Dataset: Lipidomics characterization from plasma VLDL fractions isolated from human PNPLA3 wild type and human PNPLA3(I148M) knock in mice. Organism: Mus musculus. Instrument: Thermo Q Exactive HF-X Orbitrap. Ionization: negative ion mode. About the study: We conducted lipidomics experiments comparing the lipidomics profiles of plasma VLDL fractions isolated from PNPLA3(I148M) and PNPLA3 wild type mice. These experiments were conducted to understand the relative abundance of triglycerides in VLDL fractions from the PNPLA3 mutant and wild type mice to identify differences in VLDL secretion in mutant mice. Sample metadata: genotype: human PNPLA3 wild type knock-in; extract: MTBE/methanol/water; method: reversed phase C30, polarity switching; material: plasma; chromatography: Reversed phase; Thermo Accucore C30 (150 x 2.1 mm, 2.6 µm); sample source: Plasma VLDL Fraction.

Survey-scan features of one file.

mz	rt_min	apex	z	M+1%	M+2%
844.9498	13.98	5.4e4	-	-	-
701.5857	14.00	7.6e4	-	-	-
466.9450	14.00	6.1e4	-	-	-
540.9242	14.02	8.2e4	-	-	-
386.1302	14.03	8.4e4	-	-	-
216.1177	14.03	7.5e4	-	-	-
399.9602	14.03	6.2e4	-	-	-
301.1151	14.04	9.1e4	-	-	-
311.1693	14.06	1.0e5	-	-	-
776.6024	14.06	7.5e4	-	-	-
264.9343	14.07	6.0e4	-	-	-
371.9018	14.07	5.7e4	-	-	-
414.1249	14.09	1.1e5	-	-	-
642.8071	14.09	8.6e4	-	-	-
427.1566	14.09	6.9e4	-	-	-
249.1173	14.10	9.0e4	-	-	-
472.9363	14.10	6.9e4	-	-	-
249.0234	14.12	1.7e5	-	-	-
355.0874	14.12	1.1e5	-	-	-
248.8263	14.12	7.5e4	-	-	-
313.0466	14.12	7.2e4	-	-	-
807.5869	14.13	1.4e5	-	-	-
656.8237	14.13	1.3e5	-	-	-
372.1272	14.13	7.4e4	-	-	-
632.8835	14.13	6.7e4	-	-	-
357.1528	14.15	7.6e4	-	-	-
201.1448	14.15	5.8e4	-	-	-
249.9639	14.16	1.6e5	-	-	-
212.9649	14.16	8.1e4	-	-	-
315.1035	14.16	6.9e4	-	-	-
429.1356	14.16	6.0e4	-	-	-
428.1019	14.16	5.7e4	-	-	-
550.9454	14.18	1.2e5	-	-	-
411.3852	14.18	9.3e4	-	-	-
756.9458	14.18	8.5e4	-	-	-
735.5830	14.18	8.2e4	-	-	-
511.4741	14.18	7.2e4	-	-	-
576.8827	14.18	7.1e4	-	-	-
325.1847	14.19	9.5e4	-	-	-
399.1503	14.19	7.7e4	-	-	-
495.4788	14.19	6.3e4	-	-	-
582.8828	14.21	7.2e4	-	-	-
209.1542	14.21	6.4e4	-	-	-
471.9436	14.21	5.9e4	-	-	-
278.1111	14.23	8.1e4	-	-	-
456.8980	14.23	7.3e4	-	-	-
288.9366	14.23	5.6e4	-	-	-
346.9976	14.25	8.3e4	-	-	-
315.0820	14.25	8.2e4	-	-	-
731.6237	14.25	7.2e4	-	-	-
301.5253	14.25	6.6e4	-	-	-
329.1588	14.25	5.9e4	-	-	-
249.9637	14.28	1.2e5	-	-	-
248.9495	14.31	2.0e5	-	-	-
247.9839	14.31	9.2e4	-	-	-
358.0866	14.31	9.0e4	-	-	-
413.0908	14.31	7.6e4	-	-	-
427.1567	14.31	7.0e4	-	-	-
219.0984	14.31	7.0e4	-	-	-
638.8137	14.32	6.6e4	-	-	-
371.9020	14.32	5.6e4	-	-	-
554.9396	14.32	5.5e4	-	-	-
325.1845	14.34	8.9e4	-	-	-
202.9178	14.34	8.0e4	-	-	-
315.1036	14.34	8.0e4	-	-	-
602.8547	14.34	6.9e4	-	-	-
756.9459	14.35	1.1e5	-	-	-
458.8949	14.35	8.1e4	-	-	-
634.8814	14.35	7.0e4	-	-	-
250.1603	14.37	9.3e4	-	-	-
701.5862	14.37	8.4e4	-	-	-
372.1270	14.37	7.1e4	-	-	-
245.9891	14.38	1.1e5	-	-	-
990.5675	14.38	8.0e4	-	-	-
427.9718	14.38	7.2e4	-	-	-
772.9589	14.38	6.3e4	-	-	-
213.6486	14.38	5.8e4	-	-	-
317.0968	14.40	1.0e5	-	-	-
490.8585	14.40	5.7e4	-	-	-
224.9670	14.42	1.3e5	-	-	-
590.8981	14.44	7.8e4	-	-	-
304.9145	14.45	9.7e4	-	-	-
616.8710	14.45	8.8e4	-	-	-
690.7839	14.45	6.4e4	-	-	-
232.9318	14.47	2.2e5	-	-	-
250.9807	14.47	2.2e5	-	-	-
222.8783	14.47	1.3e5	-	-	-
358.0861	14.47	8.3e4	-	-	-
231.1102	14.47	5.9e4	-	-	-
362.9416	14.47	5.7e4	-	-	-
466.9450	14.48	7.4e4	-	-	-
303.9140	14.50	2.1e5	-	-	-
1044.8576	14.50	1.3e5	1	61	-
396.8917	14.50	1.3e5	-	-	-
576.8827	14.50	9.9e4	-	-	-
534.9319	14.50	8.8e4	-	-	-
253.1448	14.51	9.9e4	-	-	-
562.8751	14.51	9.7e4	-	-	-
640.6267	14.51	7.7e4	-	-	-
212.9649	14.51	7.7e4	-	-	-
